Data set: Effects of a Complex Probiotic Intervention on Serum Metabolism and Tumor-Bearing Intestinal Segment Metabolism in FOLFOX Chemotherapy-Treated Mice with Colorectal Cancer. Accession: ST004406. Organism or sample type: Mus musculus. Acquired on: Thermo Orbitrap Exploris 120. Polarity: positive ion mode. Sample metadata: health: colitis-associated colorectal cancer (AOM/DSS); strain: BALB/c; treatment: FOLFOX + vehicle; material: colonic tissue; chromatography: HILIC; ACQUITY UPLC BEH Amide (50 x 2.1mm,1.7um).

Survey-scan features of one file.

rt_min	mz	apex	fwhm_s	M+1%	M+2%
4.15	238.135	3.8e5	3	-	-
4.15	338.145	3.7e5	8	-	-
4.15	495.779	3.3e5	4	52	-
4.15	273.119	2.8e5	6	-	-
4.15	269.161	2.6e5	12	-	-
4.15	574.320	2.4e5	3	-	-
4.16	489.115	3.1e6	3	14	-
4.16	313.064	2.4e6	3	-	-
4.16	291.082	1.5e6	3	-	-
4.16	329.038	1.2e6	3	-	-
4.16	400.230	4.3e5	12	-	-
4.16	156.149	4.1e5	21	-	-
4.16	511.097	3.6e5	3	-	-
4.16	270.169	2.9e5	8	44	-
4.16	331.044	2.5e5	3	-	-
4.16	386.750	2.4e5	3	-	-
4.17	339.097	2.2e6	3	12	-
4.17	361.079	1.8e6	3	11	33
4.17	345.071	1.7e6	5	11	-
4.17	174.135	1.2e6	7	7	-
4.17	404.227	6.2e5	9	16	-
4.17	342.166	4.3e5	7	-	-
4.17	420.163	3.9e5	3	-	-
4.17	405.209	3.7e5	3	-	-
4.17	182.058	3.0e5	3	-	-
4.17	238.038	2.7e5	3	-	-
4.18	374.215	1.4e6	8	15	-
4.18	447.068	1.4e6	3	-	-
4.18	349.135	1.1e6	3	-	-
4.18	377.053	6.3e5	3	-	-
4.18	204.087	5.4e5	6	-	-
4.18	544.284	4.0e5	5	-	-
4.18	383.061	2.5e5	3	-	-
4.19	343.234	9.5e5	6	16	-
4.19	428.176	6.6e5	4	14	-
4.19	450.158	5.3e5	3	-	-
4.19	386.240	5.1e5	9	-	-
4.19	357.225	4.7e5	10	-	-
4.19	159.168	3.3e5	21	-	-
4.21	356.076	1.1e6	3	-	-
